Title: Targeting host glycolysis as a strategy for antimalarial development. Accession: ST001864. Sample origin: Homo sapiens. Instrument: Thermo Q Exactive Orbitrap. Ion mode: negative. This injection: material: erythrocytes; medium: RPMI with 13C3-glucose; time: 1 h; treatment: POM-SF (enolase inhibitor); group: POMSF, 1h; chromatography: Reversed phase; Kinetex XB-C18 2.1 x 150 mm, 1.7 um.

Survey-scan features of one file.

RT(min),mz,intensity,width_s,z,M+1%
1.24,154.932,1.9e5,9,-,-
1.24,164.070,1.8e5,10,-,-
1.24,130.888,1.7e5,3,-,-
1.24,170.901,1.4e5,11,-,-
1.24,162.964,1.4e5,9,-,-
1.24,128.891,1.3e5,3,-,-
1.24,284.775,1.3e5,5,-,-
1.24,240.793,1.1e5,5,-,-
1.24,269.013,1.1e5,14,-,-
1.24,224.818,1.1e5,5,-,-
1.24,172.993,9.6e4,8,-,-
1.24,163.839,7.6e4,5,-,-
1.24,189.040,7.0e4,9,-,-
1.24,165.836,6.7e4,3,-,-
1.24,164.961,6.6e4,8,-,-
1.24,100.932,6.6e4,7,-,-
1.24,270.091,6.3e4,5,-,-
1.24,322.796,5.2e4,3,-,-
1.24,576.803,5.1e4,4,-,-
1.24,258.892,4.9e4,8,-,-
1.24,207.050,4.4e4,9,-,-
1.24,374.840,4.2e4,5,-,-
1.25,115.919,9.7e5,8,-,-
1.25,131.081,4.7e5,18,-,-
1.25,130.943,3.1e5,7,-,-
1.25,154.927,2.0e5,11,-,-
1.25,145.097,1.4e5,17,-,-
1.25,116.919,1.0e5,8,-,-
1.25,158.938,9.5e4,9,-,-
1.25,132.922,8.3e4,6,-,-
1.25,141.010,8.0e4,7,-,-
1.25,373.024,6.8e4,12,-,-
1.25,156.924,6.7e4,10,-,-
1.25,172.898,6.1e4,9,-,-
1.25,212.020,5.0e4,9,-,-
1.25,161.993,5.0e4,8,-,-
1.25,113.925,4.8e4,6,-,-
1.25,244.968,4.8e4,7,-,-
1.25,282.809,4.7e4,3,-,-
1.25,180.930,3.7e4,14,-,-
1.26,113.023,3.6e5,11,-,-
1.26,60.018,9.2e4,3,-,-
1.26,211.929,4.8e4,9,-,-
1.26,364.940,4.8e4,6,-,-
1.27,354.911,5.7e4,6,-,-
1.27,492.906,5.4e4,10,-,-
1.27,156.996,4.0e4,5,-,-
1.27,478.890,2.6e4,7,-,-
1.29,87.035,3.4e4,12,-,-
1.30,508.880,2.7e4,6,-,-
1.31,106.039,1.9e5,20,-,-
1.31,258.984,8.0e4,10,-,-
1.31,290.861,4.4e4,9,-,-
1.31,356.961,3.7e4,7,-,-
1.31,274.887,3.6e4,9,-,-
1.32,372.935,2.6e4,6,-,-
1.32,83.012,2.6e4,12,-,-
1.32,132.084,2.3e4,3,-,-
1.33,176.980,4.8e5,10,1,14
1.33,284.986,5.2e4,12,-,-
1.33,156.930,3.9e4,3,-,-
1.33,260.981,3.5e4,7,-,-
1.34,134.893,1.0e5,3,-,-
1.34,60.018,8.8e4,8,-,-
1.34,74.960,3.5e4,10,-,-
1.34,152.917,2.3e4,8,-,-
1.34,210.931,2.3e4,4,-,-
1.38,136.943,4.8e4,8,-,-
1.38,476.932,3.4e4,9,-,-
1.39,141.010,9.4e4,12,-,-
1.39,141.011,5.5e4,9,-,-
1.39,275.047,5.1e4,12,-,-
1.39,340.064,4.9e4,3,-,-
1.39,156.026,4.1e4,10,-,-
1.39,239.997,3.6e4,3,-,-
1.39,473.307,3.5e4,10,-,-
1.39,280.043,2.8e4,8,-,-
1.40,156.990,6.8e6,16,1,5
1.40,283.028,3.6e5,13,1,15
1.40,178.972,2.7e5,14,-,-
1.40,418.974,2.5e5,3,-,-
1.40,299.002,2.4e5,13,1,15
1.40,434.948,2.0e5,3,-,-
1.40,381.005,1.4e5,4,1,16
1.40,403.000,1.4e5,3,-,-
1.40,160.988,1.3e5,6,-,-
1.40,314.905,1.1e5,3,-,-
1.40,478.982,9.3e4,3,-,-
1.40,298.931,9.2e4,4,-,-
1.40,376.963,9.1e4,3,-,-
1.40,278.986,9.1e4,3,-,-
1.40,365.031,8.8e4,3,-,-
1.40,294.960,8.8e4,3,-,-
1.40,181.008,8.6e4,5,-,-
1.40,500.977,7.5e4,3,-,-
1.40,516.951,7.5e4,3,-,-
1.40,392.937,7.2e4,3,-,-
1.40,396.979,6.8e4,5,-,-
1.40,230.046,6.4e4,3,-,-
1.40,463.009,6.2e4,6,-,-
1.40,450.921,5.8e4,3,-,-
1.40,146.972,5.2e4,8,-,-
1.40,338.968,4.9e4,4,-,-
1.40,255.107,4.5e4,10,-,-
1.40,360.989,4.4e4,3,-,-
1.40,396.908,4.4e4,3,-,-
1.40,322.000,4.3e4,3,-,-
1.40,337.054,4.1e4,3,-,-
1.40,337.974,3.7e4,3,-,-
1.40,224.023,3.7e4,3,-,-
1.40,366.990,3.5e4,10,-,-
1.40,276.949,3.4e4,4,-,-
1.40,240.992,3.4e4,6,-,-
1.40,229.059,3.2e4,10,-,-
1.40,256.966,3.0e4,3,-,-
1.40,494.957,2.9e4,3,-,-
1.40,277.033,2.8e4,3,-,-
1.40,260.975,2.6e4,3,-,-
1.40,117.073,2.5e4,3,-,-
1.40,132.084,2.5e4,4,-,-
1.41,212.090,5.1e5,4,1,8
1.41,99.005,2.6e5,8,-,-
1.41,194.946,1.7e5,8,-,-
1.41,198.074,1.5e5,5,-,-
1.41,176.962,9.6e4,5,-,-
1.41,196.982,6.9e4,5,-,-
1.41,158.969,6.6e4,6,-,-
1.41,262.069,5.7e4,3,-,-
1.41,164.956,4.9e4,14,-,-
1.41,278.929,4.5e4,4,-,-
1.41,236.065,4.1e4,7,-,-
1.41,142.995,3.7e4,4,-,-
1.41,330.879,3.5e4,3,-,-
1.41,246.020,3.3e4,4,-,-
1.41,310.934,3.3e4,3,-,-
1.41,162.946,3.3e4,4,-,-
1.41,262.955,3.2e4,4,-,-
1.41,128.994,3.0e4,4,-,-
1.42,60.016,2.6e6,3,-,-
1.42,96.968,2.5e6,16,-,-
1.42,78.984,2.0e6,8,-,-
1.42,180.066,7.3e5,4,-,-
1.42,228.064,3.2e5,4,1,9
1.42,148.042,2.0e5,8,-,-
1.42,114.979,1.6e5,7,-,-
1.42,214.048,9.1e4,4,-,-
1.42,278.043,6.3e4,4,-,-
1.42,65.957,3.7e4,13,-,-
1.42,454.238,3.4e4,3,-,-
1.42,218.022,3.1e4,3,-,-
1.42,248.054,2.9e4,4,-,-
1.42,84.989,2.8e4,13,-,-
1.42,100.963,2.5e4,7,-,-
1.42,190.042,2.0e4,4,-,-
1.42,358.940,1.9e4,4,-,-
1.43,130.086,6.5e6,6,1,6
1.43,78.957,5.9e5,22,-,-
1.43,161.099,1.7e5,7,-,-
1.43,116.919,7.9e4,4,-,-
1.43,276.937,5.9e4,6,-,-
1.43,232.902,4.8e4,5,-,-
1.43,250.046,4.4e4,4,-,-
1.43,216.928,4.4e4,7,-,-
1.43,266.020,4.3e4,4,-,-
1.43,241.018,3.7e4,7,-,-
1.43,178.050,3.7e4,4,-,-
1.43,113.925,3.3e4,4,-,-
1.43,373.209,3.3e4,4,-,-
1.43,170.079,3.1e4,5,-,-
1.43,134.924,3.0e4,12,-,-
1.43,157.034,3.0e4,8,-,-
1.43,370.076,3.0e4,4,-,-
1.43,384.996,2.7e4,6,-,-
1.43,354.102,2.0e4,4,-,-
1.43,240.076,1.9e4,5,-,-
1.43,332.953,1.9e4,4,-,-
1.43,256.992,1.7e4,5,-,-
1.43,252.892,1.7e4,3,-,-
1.43,369.022,1.7e4,18,-,-
1.43,553.664,1.7e4,3,-,-
1.43,90.934,1.6e4,4,-,-
1.43,210.060,1.5e4,8,-,-
1.43,142.065,1.4e4,4,-,-
1.45,201.025,4.5e6,10,1,10
1.45,187.009,7.8e5,18,-,-
1.45,158.938,1.6e5,15,-,-
1.45,272.099,1.5e5,5,1,14
1.45,189.006,1.1e5,9,-,-
1.45,238.981,9.2e4,8,-,-
1.45,188.009,8.7e4,8,-,-
1.45,144.998,5.9e4,8,-,-
1.45,259.022,5.7e4,17,-,-
1.45,159.938,4.0e4,11,-,-
1.45,258.083,3.9e4,5,-,-
1.45,260.963,3.7e4,7,-,-
1.45,301.026,3.4e4,7,-,-
1.45,192.958,3.4e4,16,-,-
1.45,134.969,3.2e4,5,-,-
1.45,210.931,2.5e4,5,-,-
1.45,345.034,2.2e4,4,-,-
1.45,288.076,2.1e4,5,-,-
1.45,254.958,2.1e4,29,-,-
1.45,154.914,2.1e4,5,-,-
1.45,198.944,2.1e4,8,-,-
1.45,98.972,2.0e4,6,-,-
1.45,160.060,1.7e4,12,-,-
1.45,262.921,1.3e4,3,-,-
1.46,78.984,2.0e6,5,1,1
1.46,347.040,2.1e5,18,1,14
1.46,178.959,1.3e5,6,1,12
1.46,220.997,6.8e4,9,-,-
1.46,343.037,6.6e4,6,-,-
1.46,206.981,2.8e4,6,-,-
1.46,230.088,2.3e4,4,-,-
1.46,329.021,2.1e4,3,-,-
1.46,611.144,1.8e4,5,-,-
1.46,303.112,1.8e4,4,-,-
1.46,222.976,1.3e4,7,-,-
1.47,116.927,1.5e6,7,-,-
1.47,159.014,4.0e5,8,1,13
1.47,138.055,1.3e5,6,-,-
1.47,85.039,9.4e4,19,-,-
1.47,236.992,7.4e4,11,-,-
1.47,176.935,2.5e4,6,-,-
1.47,359.015,2.4e4,12,-,-
1.47,174.001,2.1e4,9,-,-
1.47,164.943,2.1e4,5,-,-
1.47,188.971,2.0e4,11,-,-
1.47,261.038,1.9e4,19,-,-
1.47,214.918,1.8e4,6,-,-
1.47,335.975,1.4e4,14,-,-
1.47,354.061,1.4e4,15,-,-
1.47,303.023,1.4e4,5,-,-
1.47,169.086,1.1e4,4,-,-
1.47,222.994,1.1e4,4,-,-
1.48,94.979,1.6e6,5,1,1
1.48,264.952,1.6e4,7,-,-
1.48,240.969,1.4e4,9,-,-
1.48,194.937,1.2e4,35,-,-
1.50,75.007,4.5e5,12,-,-
1.50,150.888,2.2e4,9,-,-
1.50,118.977,1.6e4,8,-,-
1.50,116.931,1.0e4,12,-,-
1.51,178.910,1.5e5,8,-,-
1.51,96.959,9.8e4,11,-,-
1.51,346.056,8.2e4,26,-,-
1.51,80.964,3.2e4,5,-,-
1.51,210.900,1.8e4,6,-,-
1.51,163.886,1.7e4,8,-,-
1.51,179.910,1.6e4,8,-,-
1.51,125.961,1.4e4,5,-,-
1.51,255.945,1.4e4,4,-,-
1.51,136.006,1.1e4,3,-,-
1.52,60.016,1.4e6,3,-,-
1.52,117.995,4.3e4,6,-,-
1.52,93.971,2.5e4,5,-,-
1.52,119.975,1.8e4,4,-,-
1.52,109.990,1.6e4,4,-,-
1.52,95.979,1.6e4,16,-,-
1.52,214.859,1.3e4,10,-,-
1.52,60.987,1.3e4,41,-,-
1.52,178.043,1.0e4,77,-,-
1.54,96.968,1.2e6,8,-,-
1.54,216.853,1.4e5,9,-,-
1.54,135.970,9.8e3,4,-,-
1.55,217.853,3.0e4,8,-,-
1.58,130.086,3.9e6,6,-,-
1.58,60.016,1.7e6,5,-,-
1.58,180.065,3.5e5,5,1,9
1.58,307.047,2.3e4,5,-,-
1.58,196.894,2.0e4,19,-,-
1.58,116.931,1.3e4,17,-,-
1.58,306.049,1.3e4,4,-,-
1.58,189.979,9.4e3,29,-,-
1.59,68.013,1.2e6,5,-,-
1.60,168.077,1.3e4,28,-,-
1.60,196.061,1.1e4,5,-,-
1.60,267.065,8.7e3,14,-,-
1.61,60.016,1.3e6,3,-,-
1.61,136.050,7.0e4,5,-,-
1.61,133.013,2.5e4,30,-,-
1.61,134.895,2.4e4,9,-,-
1.61,156.998,1.8e4,22,-,-
1.61,187.108,1.1e4,14,-,-
1.61,195.051,9.7e3,17,-,-
1.63,68.013,1.4e6,2,-,-
1.63,83.023,1.1e6,4,-,-
1.63,75.007,6.6e5,8,-,-
1.63,89.023,5.5e5,8,-,-
1.63,212.910,2.5e4,46,-,-
1.63,134.023,9.2e3,25,-,-
1.64,373.209,1.1e4,11,-,-
1.64,109.028,9.8e3,25,-,-
1.65,111.044,9.0e3,6,-,-
1.67,60.018,2.4e4,3,-,-
1.67,92.926,1.1e4,12,-,-
1.67,106.979,1.1e4,34,-,-
1.68,68.013,1.3e6,4,-,-
1.68,89.023,5.0e5,4,-,-
1.68,213.908,3.7e4,36,-,-
1.68,233.867,9.7e3,15,-,-
1.69,75.007,6.8e5,4,-,-
1.69,136.050,8.1e4,6,-,-
1.71,83.023,1.1e6,5,-,-
1.72,505.988,2.3e4,10,-,-
1.73,178.050,2.5e4,10,-,-
1.76,161.011,1.8e4,14,-,-
1.76,115.002,9.7e3,36,-,-
1.76,98.972,8.6e3,4,-,-
1.76,393.963,8.5e3,24,-,-
1.77,68.013,1.4e6,11,-,-
1.77,74.023,2.3e5,17,-,-
1.77,219.007,1.1e4,35,-,-
1.77,152.070,9.2e3,11,-,-
1.77,125.023,8.8e3,54,-,-
1.79,136.050,8.4e4,4,-,-
1.83,60.016,1.2e6,3,-,-
1.84,182.045,1.2e4,9,-,-
1.84,177.058,9.0e3,10,-,-
1.87,138.055,1.6e5,10,1,7
1.88,60.016,1.3e6,11,-,-
1.88,83.023,1.2e6,10,-,-
1.88,85.003,8.0e5,25,-,-
1.88,75.007,7.1e5,13,-,-
1.88,98.023,6.8e5,25,-,-
1.88,89.023,4.8e5,13,-,-
1.88,136.050,8.7e4,6,1,8
1.88,180.049,9.3e3,55,-,-
1.89,68.012,1.4e6,9,-,-
1.89,72.991,4.2e5,25,-,-
1.89,102.063,9.1e3,37,-,-
1.91,240.076,1.1e4,57,-,-
1.91,202.029,1.1e4,14,-,-
1.91,171.047,9.2e3,36,-,-
1.92,68.012,1.3e6,3,-,-
1.92,83.023,1.1e6,3,-,-
1.92,264.160,8.5e3,6,-,-
1.93,60.018,2.5e4,10,-,-
1.95,85.003,8.4e5,5,-,-
1.95,75.007,7.5e5,5,-,-
1.95,98.023,7.0e5,5,-,-
1.95,89.023,4.8e5,5,-,-
1.95,72.991,4.3e5,5,-,-
1.95,74.023,2.4e5,5,-,-
2.03,147.019,1.0e4,25,-,-
2.04,68.012,1.3e6,3,-,-
2.04,177.091,1.0e4,36,-,-
2.05,190.053,2.3e4,9,-,-
2.07,74.023,2.2e5,6,-,-
2.07,136.050,8.5e4,12,-,-
2.08,68.013,1.3e6,4,-,-
2.08,83.023,1.1e6,6,-,-
2.08,85.003,7.6e5,6,-,-
2.08,96.968,5.3e5,30,-,-
2.11,68.012,1.3e6,6,-,-
2.11,83.023,1.1e6,6,-,-
2.11,60.018,2.2e4,5,-,-
2.14,197.092,9.1e3,6,-,-
2.15,60.016,1.3e6,3,-,-
2.17,60.016,1.4e6,14,-,-
2.19,91.028,1.0e5,42,-,-
2.19,74.989,8.7e3,16,-,-
2.20,83.023,1.2e6,6,-,-
2.24,74.023,2.3e5,13,-,-
2.24,136.050,9.4e4,16,1,7
2.24,185.081,8.8e3,19,-,-
2.24,219.098,8.8e3,42,-,-
2.26,68.013,1.4e6,6,-,-
2.26,60.016,1.3e6,2,-,-
2.26,85.003,7.9e5,6,-,-
2.26,75.007,7.5e5,17,-,-
2.26,98.023,7.4e5,50,-,-
2.26,108.019,1.6e5,61,-,-
2.26,91.028,1.0e5,17,-,-
2.26,253.217,2.4e4,6,-,-
2.26,225.185,1.5e4,14,-,-
2.26,109.998,1.1e4,67,-,-
2.26,242.220,1.0e4,6,-,-
2.26,147.967,8.8e3,15,-,-
2.26,219.007,8.8e3,18,-,-
2.28,60.016,1.3e6,2,-,-
2.28,89.023,1.0e6,7,-,-
2.30,235.978,4.8e4,54,-,-
2.30,237.974,9.8e3,37,-,-
2.30,134.023,9.8e3,46,-,-
2.32,60.016,1.5e6,6,-,-
2.32,68.012,1.5e6,6,-,-
2.32,85.003,8.2e5,5,-,-
2.32,75.007,8.0e5,5,-,-
2.33,123.044,8.5e3,46,-,-
2.38,60.016,1.0e6,3,-,-
2.39,196.061,1.0e4,31,-,-
2.40,75.007,6.9e5,3,-,-
2.42,136.050,9.0e4,16,-,-
2.43,68.013,1.3e6,4,-,-
2.43,74.989,9.4e3,19,-,-
2.44,61.019,1.9e4,26,-,-
2.45,169.122,9.2e3,19,-,-
2.49,85.003,8.1e5,11,-,-
2.49,75.007,7.5e5,10,-,-
